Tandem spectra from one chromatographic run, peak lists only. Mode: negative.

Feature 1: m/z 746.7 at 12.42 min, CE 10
436.2	100
746.5	44
700.4	38
281.2	34
283.2	31
320.9	28
481.2	27
282.2	23
255.3	19
418.2	19
181.1	17
376.0	15
706.9	15
327.2	14

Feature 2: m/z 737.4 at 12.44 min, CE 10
450.4	100
657.0	92
297.3	84
410.3	72
493.0	72
553.0	68
637.8	68
550.8	64
515.0	60
432.9	56
490.9	56
546.0	56
691.2	56
409.0	48

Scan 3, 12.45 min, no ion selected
716.8	100
700.8	45
690.7	17
674.5	3
766.8	2
743.6	2

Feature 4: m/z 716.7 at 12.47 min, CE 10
281.2	100
255.2	88
452.2	19
716.3	12
478.1	12
253.2	8
281.8	6
480.2	3
716.5	3
283.3	3

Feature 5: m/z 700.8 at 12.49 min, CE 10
281.2	100
255.2	29
436.2	29
462.2	7
375.1	6
282.2	6
418.2	5
437.1	3
281.9	2
196.0	2

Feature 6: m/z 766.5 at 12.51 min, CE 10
303.2	100
283.3	21
331.3	13
480.2	12
303.9	11
766.4	8
481.0	6
196.1	3
331.5	3
305.2	2

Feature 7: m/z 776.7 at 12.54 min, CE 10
451.4	100
331.3	27
462.2	10
776.3	9
464.2	6
313.3	5
452.4	4
329.2	4
357.2	3
444.2	3
436.2	3
466.2	2

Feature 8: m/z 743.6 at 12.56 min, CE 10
281.2	100
282.2	61
743.3	40
478.2	15
479.6	11
309.2	7
279.2	6
479.1	5
461.2	4
460.2	3

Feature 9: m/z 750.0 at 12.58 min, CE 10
331.2	100
303.2	99
464.2	67
436.2	54
304.2	37
446.3	26
305.2	18
750.3	13
375.3	10
690.4	7
329.3	6
403.2	6
464.9	6
418.4	4

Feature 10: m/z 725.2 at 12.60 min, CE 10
305.2	100
306.2	98
437.2	33
461.2	26
725.4	24
281.2	20
419.2	19
303.2	18
463.2	17
500.9	12
333.0	11
462.2	11
282.2	10
451.0	10

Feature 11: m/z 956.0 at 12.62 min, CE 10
955.7	100
691.4	38
622.7	32
312.1	26
379.4	26
643.8	25
437.8	23
938.0	23
390.9	17
281.2	16
386.9	14
311.0	13
417.1	13
394.0	12

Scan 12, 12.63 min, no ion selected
716.9	100
701.0	98
804.8	44
778.8	25
745.0	20
690.5	16
674.8	7
766.5	4
795.2	2

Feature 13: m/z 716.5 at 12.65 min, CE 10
281.2	100
716.4	53
255.2	45
388.2	23
253.2	14
283.2	10
480.1	9
452.2	8
434.1	3

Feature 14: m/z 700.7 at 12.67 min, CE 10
281.2	100
436.2	56
255.2	28
700.4	26
462.2	25
418.2	20
375.1	7
444.2	4
281.8	4

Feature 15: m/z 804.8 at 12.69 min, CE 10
744.4	100
281.2	82
255.2	75
506.2	24
488.2	10
281.7	7
255.7	7
480.2	6
331.1	5
462.3	5
480.4	4
745.4	4
479.4	3

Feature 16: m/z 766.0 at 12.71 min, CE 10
303.3	100
480.2	25
766.4	11
331.2	7

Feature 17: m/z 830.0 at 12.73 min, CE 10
770.4	100
506.2	84
281.2	64
309.2	22
297.9	11
488.2	9
770.9	7
307.6	4
305.4	2
507.0	2
553.9	2
627.8	2
645.9	2
682.3	2

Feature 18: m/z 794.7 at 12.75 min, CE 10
331.3	100
333.2	13
480.2	13
744.4	9
283.2	9
281.2	9
462.2	7
506.2	7
794.7	6
726.3	6
287.3	6
255.3	5
331.9	5
313.1	4

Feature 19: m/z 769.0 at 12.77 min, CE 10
305.3	100
306.3	18
333.3	14
304.3	12
769.3	11
768.8	10
436.2	9
303.2	8
307.2	7
307.3	6
524.9	6
669.0	6
728.9	5
722.5	5

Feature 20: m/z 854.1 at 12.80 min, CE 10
303.2	100
305.2	43
331.2	39
794.4	17
508.3	10
283.3	9
303.6	2
480.3	2

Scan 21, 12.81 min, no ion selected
805.1	100
701.2	94
778.9	81
717.2	80
744.9	40
690.7	10
675.0	8
768.2	4
794.9	4
358.9	2
750.0	2

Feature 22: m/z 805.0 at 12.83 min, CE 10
745.4	100
281.2	55
255.2	41
506.3	40
744.3	39
480.2	22
282.2	19
256.2	15
480.6	11
507.2	10
744.6	10
459.0	9
481.2	9
560.8	7

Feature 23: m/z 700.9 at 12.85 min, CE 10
281.2	100
436.2	98
255.3	35
418.2	32
437.2	31
462.2	17
419.2	13
375.1	11
281.6	10
444.2	10
436.9	7
282.2	6
700.8	6
465.2	4

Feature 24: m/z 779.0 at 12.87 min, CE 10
255.2	100
331.2	79
480.2	71
332.2	61
481.2	38
464.4	35
359.2	28
719.4	28
718.4	26
333.2	24
464.2	19
256.3	17
331.6	17
465.2	17

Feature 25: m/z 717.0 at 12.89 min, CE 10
281.2	100
282.3	63
255.2	53
256.2	26
253.2	24
717.4	20
323.0	15
342.9	15
716.9	15
385.0	12
657.1	12
478.2	11
347.1	10
468.9	9

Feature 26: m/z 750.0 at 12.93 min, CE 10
464.2	100
303.2	57
331.2	50
436.2	18
703.6	16
305.3	14
446.2	12
690.5	10
331.5	9
331.6	8
303.5	5
304.2	4
450.6	4
704.3	4

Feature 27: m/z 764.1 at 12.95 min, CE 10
717.6	100
718.5	68
704.4	61
255.2	23
466.2	18
763.9	18
559.9	16
408.3	15
241.3	13
406.3	13
480.2	11
503.9	11
317.1	11
723.9	8

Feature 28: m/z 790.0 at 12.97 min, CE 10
327.2	100
480.2	84
730.3	77
743.7	74
789.8	68
281.2	62
283.3	57
789.6	53
492.2	41
749.9	40
506.0	39
541.9	39
605.9	30
722.3	30

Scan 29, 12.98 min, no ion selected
778.9	100
804.9	88
717.8	70
701.1	53
744.9	26
675.4	5
768.7	4
690.9	3
825.2	3
790.7	2
750.0	2
795.1	2

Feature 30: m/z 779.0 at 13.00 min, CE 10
255.2	100
719.3	54
480.2	38
718.4	32
481.2	31
331.2	28
256.2	25
462.2	17
332.2	16
464.1	9
718.8	7
255.6	7
333.3	7
355.0	6

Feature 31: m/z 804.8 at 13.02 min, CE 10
744.4	100
255.2	86
281.2	69
506.2	24
480.2	20
480.3	10
309.3	8
255.6	7
488.2	6
507.3	3
745.2	2
281.6	2

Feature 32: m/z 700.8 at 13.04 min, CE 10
436.2	100
281.2	88
418.2	45
462.2	31
255.3	9
255.2	9
255.6	8
281.9	7
375.3	7
417.0	7
375.1	5
436.9	4
462.8	4
464.3	4

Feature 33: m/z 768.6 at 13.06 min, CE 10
305.3	100
700.4	24
436.2	19
281.3	18
255.2	18
480.2	16
303.2	15
307.3	13
333.3	11
283.2	9
768.4	9
418.2	8
718.4	8
304.3	6

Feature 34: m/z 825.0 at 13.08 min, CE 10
719.4	100
363.3	50
255.2	33
361.3	26
718.3	23
256.3	19
600.8	19
824.8	19
804.9	18
560.9	17
640.9	14
480.3	13
576.8	13
604.9	13

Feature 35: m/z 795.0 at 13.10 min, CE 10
331.2	100
332.2	46
463.2	36
745.4	28
462.2	22
550.8	20
544.9	18
314.2	17
255.2	16
305.0	15
650.9	13
795.3	13
480.3	12
794.9	12

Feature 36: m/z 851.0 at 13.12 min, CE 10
745.4	100
744.4	73
480.2	43
281.2	42
255.2	40
367.2	18
481.2	18
337.3	18
830.8	17
686.9	17
610.9	15
456.9	14
546.9	13
494.9	12

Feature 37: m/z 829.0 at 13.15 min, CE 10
305.3	100
367.3	90
501.0	38
564.9	33
397.0	25
644.9	22
808.9	21
307.1	20
365.3	20
306.2	18
558.9	18
392.9	16
505.1	16
768.9	15

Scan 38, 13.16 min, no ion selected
778.8	100
805.0	78
718.3	62
701.4	41
745.0	23
690.7	5
674.9	4
769.0	3

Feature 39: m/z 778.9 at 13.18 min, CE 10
255.2	100
718.4	92
480.2	46
719.4	28
331.2	14
464.3	12
462.3	10
446.2	7
481.3	6
255.7	6
463.2	6
332.4	4
227.2	3
534.8	2

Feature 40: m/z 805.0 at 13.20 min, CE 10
744.4	100
281.3	92
255.3	84
745.3	56
506.2	51
481.3	36
480.2	35
256.3	14
507.2	12
282.2	9
309.2	7
308.8	4
392.1	3

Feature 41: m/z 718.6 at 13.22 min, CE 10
255.2	100
283.3	11
480.2	9
255.6	7
718.4	5

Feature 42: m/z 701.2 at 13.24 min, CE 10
437.2	100
281.2	86
282.2	74
436.2	62
701.4	60
255.2	25
256.2	25
418.2	22
462.2	14
680.9	12
463.2	12
375.2	11
444.2	11
455.0	11

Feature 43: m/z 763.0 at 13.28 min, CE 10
464.4	100
579.0	73
642.8	70
717.5	70
454.8	67
495.0	67
492.2	57
468.9	50
453.0	40
598.9	40
682.9	40
449.9	33
762.9	33
253.1	30

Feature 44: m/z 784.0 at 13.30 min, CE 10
337.3	100
783.8	31
564.0	19
723.9	19
580.0	18
338.3	17
716.4	17
335.3	16
619.9	14
363.3	14
362.4	13
763.9	12
333.2	12
281.2	11

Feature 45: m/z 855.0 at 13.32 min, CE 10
303.2	100
304.3	36
795.4	36
331.2	27
508.2	27
794.6	21
592.8	18
794.4	17
628.8	16
305.3	13
496.9	12
558.9	12
590.9	12
670.9	12

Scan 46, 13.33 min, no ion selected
779.0	100
805.0	57
718.2	47
744.9	20
701.3	18
768.4	3
690.4	2

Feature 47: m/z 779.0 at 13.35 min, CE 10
255.2	100
719.4	29
718.3	24
480.2	23
256.3	18
719.5	17
331.3	13
481.2	12
462.3	5
257.3	5
502.8	5
227.2	4
464.2	4
554.9	4

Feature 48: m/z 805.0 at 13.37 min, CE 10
281.2	100
745.4	94
255.2	78
744.4	55
282.2	41
256.2	32
480.2	28
506.3	22
481.3	21
507.2	9
256.7	8
281.6	5
253.2	5
439.0	3

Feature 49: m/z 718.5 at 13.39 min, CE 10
255.2	100
718.4	20
480.2	12
462.2	6
479.0	4
283.2	3
363.0	3
255.9	3

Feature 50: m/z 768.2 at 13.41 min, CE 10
305.2	100
255.3	86
718.4	45
480.2	32
768.3	29
700.3	23
303.3	21
309.2	19
687.8	19
307.2	18
333.3	16
305.8	14
436.2	13
647.9	12

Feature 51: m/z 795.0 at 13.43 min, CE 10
331.3	100
281.2	83
455.0	69
795.0	62
458.9	59
794.8	57
674.9	53
255.2	52
480.1	50
571.0	48
610.9	43
734.8	43
755.0	43
308.9	41

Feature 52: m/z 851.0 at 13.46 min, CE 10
745.4	100
744.4	74
480.2	50
255.2	37
506.2	33
281.2	33
606.9	27
750.9	26
850.8	24
500.9	20
586.9	20
646.9	20
626.8	18
810.8	16

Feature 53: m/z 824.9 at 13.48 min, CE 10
718.4	100
255.2	67
480.3	58
363.2	16
600.8	15
824.8	13
540.8	11
520.9	11
718.8	10
361.3	10
620.9	10
380.9	9
472.9	9
500.9	9

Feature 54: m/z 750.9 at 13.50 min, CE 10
331.3	100
464.2	82
750.9	65
303.3	61
446.2	41
436.2	35
463.0	32
332.3	27
730.8	23
403.2	22
304.4	18
418.1	18
317.1	16
526.9	16

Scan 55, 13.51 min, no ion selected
778.9	100
805.0	45
718.5	34
744.9	11
701.1	10
359.1	3
769.7	2

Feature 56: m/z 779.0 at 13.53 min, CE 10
255.2	100
719.4	54
718.4	32
480.2	30
256.2	21
481.2	13
463.0	12
224.1	8
299.0	7
496.0	6
255.6	5
482.9	5
554.9	5
474.9	5

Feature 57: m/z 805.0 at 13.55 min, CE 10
281.2	100
745.4	87
255.3	83
744.4	82
506.2	56
481.3	32
480.2	28
282.2	18
520.9	14
256.2	14
624.9	11
462.2	9
397.0	9
507.2	9

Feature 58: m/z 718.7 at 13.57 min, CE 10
255.2	100
718.4	21
480.2	11
404.9	5
436.9	4
462.2	4
535.0	4
255.8	3
514.9	3
255.7	3
385.0	3
473.0	3
639.0	3
282.3	3

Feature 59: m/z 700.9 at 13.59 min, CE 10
436.2	100
281.2	95
462.3	27
255.3	26
375.2	22
418.3	14
311.1	13
380.9	12
640.9	11
700.9	10
351.0	8
387.0	8
680.9	8
437.2	7

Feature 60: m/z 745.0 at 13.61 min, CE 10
281.2	100
255.2	77
744.9	67
283.2	42
559.0	26
282.2	25
256.2	24
556.9	24
580.8	22
500.9	18
474.9	15
540.9	15
684.8	14
381.0	13

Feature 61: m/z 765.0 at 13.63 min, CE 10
540.8	100
561.1	85
500.9	65
704.9	59
764.8	57
600.9	52
534.9	43
377.0	39
550.8	39
404.9	37
435.0	37
744.8	35
340.9	33
524.9	33

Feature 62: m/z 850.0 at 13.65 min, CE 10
744.4	100
281.2	16
849.8	16
480.2	14
506.2	11
255.2	11
498.9	8
745.2	7
386.0	5
705.8	5
462.0	5
606.0	4
619.0	4
709.8	4

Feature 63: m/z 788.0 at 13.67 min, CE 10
464.3	100
728.4	84
583.9	57
490.3	53
767.8	46
687.9	45
619.9	28
326.0	27
627.9	27
492.2	25
787.9	25
478.0	25
595.9	25
281.2	23

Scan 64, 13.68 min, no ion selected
778.8	100
804.9	71
718.7	37
744.9	25
701.2	9
769.9	5
690.7	3
794.4	3
359.0	3
825.5	2
790.2	2

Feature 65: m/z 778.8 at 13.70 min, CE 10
255.3	100
480.2	84
718.4	78
719.4	10
331.2	7
732.5	5
464.3	4
554.9	3
614.8	3
256.3	2

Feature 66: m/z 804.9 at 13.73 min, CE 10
255.2	100
281.2	87
744.4	63
480.2	34
253.2	29
506.2	26
469.9	13
745.0	8
745.4	8
281.5	4
397.1	4
506.5	3
488.2	2

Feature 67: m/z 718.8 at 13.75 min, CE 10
255.3	100
480.3	53
307.0	33
347.0	31
415.2	31
480.9	29
256.4	24
390.9	20
450.9	20
495.1	18
515.0	16
408.9	12
554.9	12
435.0	10

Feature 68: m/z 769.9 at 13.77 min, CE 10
309.3	100
307.3	79
719.3	79
709.9	70
305.2	54
281.2	49
306.2	47
557.9	47
770.1	47
481.3	46
750.0	46
255.3	40
506.2	40
625.8	40

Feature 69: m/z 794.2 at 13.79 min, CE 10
744.4	100
331.2	88
281.2	47
255.3	41
480.2	34
529.9	26
360.0	24
462.2	22
506.2	20
303.2	19
466.2	18
333.3	17
331.7	16
332.1	16

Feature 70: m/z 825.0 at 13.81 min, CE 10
719.4	100
824.8	94
560.9	90
349.0	85
440.9	83
466.9	81
680.9	81
804.9	81
580.9	75
255.2	71
558.8	69
578.8	69
412.9	62
621.0	58

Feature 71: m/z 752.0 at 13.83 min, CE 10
751.9	100
333.3	65
305.2	57
507.9	47
732.0	44
480.0	43
691.9	37
411.0	35
464.1	35
711.9	31
466.2	28
671.9	27
587.9	27
414.0	25

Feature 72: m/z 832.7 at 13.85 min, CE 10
309.3	100
772.4	95
281.2	63
508.2	41
323.1	13
283.2	10
255.2	6
534.2	6
506.3	5
309.9	5
432.8	4
507.2	4

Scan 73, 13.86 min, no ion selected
778.8	100
805.3	73
718.5	37
744.9	37
791.0	14
700.9	13
358.4	5
731.4	4
769.7	4
763.5	4
690.8	3
833.0	3
452.0	2

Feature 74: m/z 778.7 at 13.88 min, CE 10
718.4	100
255.2	83
480.2	78
462.2	13
532.8	5
255.7	5
555.0	5
464.4	3
481.0	3
255.9	2
501.0	2

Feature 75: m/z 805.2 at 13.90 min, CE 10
745.4	100
281.2	23
507.2	17
256.3	16
255.2	12
255.4	11
282.5	10
481.2	9
506.3	6
282.2	5
536.9	3
704.8	3

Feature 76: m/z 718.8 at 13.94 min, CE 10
255.2	100
480.2	23
718.8	11
594.8	9
353.0	7
493.0	7
554.9	7
359.0	6
575.0	6
678.9	6
255.8	5
454.9	5
558.9	5
491.6	5

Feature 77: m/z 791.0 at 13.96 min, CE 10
492.2	100
255.2	34
730.4	31
731.4	29
493.2	25
403.2	19
474.3	18
474.8	8
731.0	7
546.8	6
392.9	6
304.9	6
730.6	6
462.9	5

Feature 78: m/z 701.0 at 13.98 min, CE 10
281.2	100
437.2	74
700.9	70
516.9	58
456.9	50
436.2	49
580.9	47
476.9	44
577.1	38
282.2	35
255.6	34
428.9	34
417.1	31
660.9	31

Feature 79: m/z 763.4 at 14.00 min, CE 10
464.2	100
703.4	100
465.2	97
717.4	44
255.2	39
315.0	33
743.0	29
603.8	21
307.0	19
420.9	18
498.9	18
447.3	17
383.0	17
419.0	16

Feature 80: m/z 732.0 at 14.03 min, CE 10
731.9	100
511.9	37
611.8	26
671.9	23
493.2	22
691.8	22
255.2	22
527.9	22
336.0	21
651.9	21
405.3	20
440.0	20
552.1	20
572.0	20

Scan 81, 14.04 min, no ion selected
778.9	100
805.7	99
718.3	55
745.5	44
791.0	22
730.8	13
702.5	12
833.0	6
359.0	5
825.3	5
763.9	4
320.8	4
690.1	3
769.0	3

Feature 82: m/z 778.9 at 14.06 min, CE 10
255.2	100
718.4	48
480.2	42
462.2	25
481.3	9
719.5	7
462.9	5
779.0	5
433.0	4
698.9	3
488.9	3
718.8	3
256.2	2
331.2	2

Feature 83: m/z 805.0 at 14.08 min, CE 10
745.4	100
281.2	62
255.2	55
507.2	28
480.2	25
491.0	22
282.4	22
256.2	18
516.8	14
764.8	12
253.3	10
804.9	10
506.2	7
518.9	7

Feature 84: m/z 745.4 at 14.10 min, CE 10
745.4	100
281.2	83
282.2	82
255.2	62
480.2	33
481.2	27
558.0	18
283.3	16
284.2	14
496.9	14
256.3	14
705.8	14
507.3	11
309.2	11

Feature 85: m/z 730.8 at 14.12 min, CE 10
255.2	100
492.3	91
474.3	40
403.2	39
730.4	32
690.9	23
466.2	21
507.0	19
342.9	17
527.0	17
546.9	17
600.0	17
730.9	15
328.9	14

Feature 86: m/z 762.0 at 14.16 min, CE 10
464.1	100
405.2	71
478.0	36
715.4	36

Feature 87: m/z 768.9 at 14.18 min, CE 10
768.9	100
305.2	46
255.2	36
708.9	33
448.9	31
718.4	29
524.9	27
584.9	27
628.9	25
464.9	24
504.9	21
604.9	21
388.9	20
351.0	19

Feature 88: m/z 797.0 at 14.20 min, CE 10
796.9	100
512.9	54
716.9	54
505.0	48
426.9	40
545.0	40
696.9	38
747.4	34
552.9	33
776.9	30
533.0	30
458.9	29
593.0	29
656.9	29

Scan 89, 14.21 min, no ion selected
805.4	100
778.9	80
791.1	30
718.9	27
745.9	23
701.5	11
731.0	9
764.4	7
833.1	4
359.0	3
691.5	3

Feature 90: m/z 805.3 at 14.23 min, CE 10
745.4	100
255.2	32
281.2	23
507.2	20
480.3	16
481.2	14
256.2	13
506.2	12
282.2	11
462.0	6
224.2	5
393.1	3
520.9	3
700.3	2

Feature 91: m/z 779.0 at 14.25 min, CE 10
255.3	100
718.4	37
480.2	35
778.8	32
719.4	24
481.2	20
256.2	19
678.8	13
485.0	8
471.0	7
359.1	6
508.9	5
779.4	5
445.0	5

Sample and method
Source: Mus musculus
MS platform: ABI Sciex 5500 QTrap
Preparation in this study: Lens homogenized in PBS, chloroform/methanol extraction with NaCl phase separation, dried organic phase reconstituted in chloroform/methanol; reversed-phase C18 LC, negative mode on ABI Sciex 5500 QTrap (EMS with IDA, precursor scans).
Study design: Lipidomics of mouse embryonic lenses at E18.5 comparing Gpx4 knockout with wild type to test how GPX4 loss affects phospholipids and oxidized phospholipids. Four pooled lens samples per genotype were each acquired with three scan types.
Time: embryonic day 18.5
Material: embryonic eye lens
Genotype: wild type
Method: precursor scan 255, negative mode, C18
Data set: Deficiency in glutathione peroxidase 4 (GPX4) results in abnormal lens development and newborn cataract
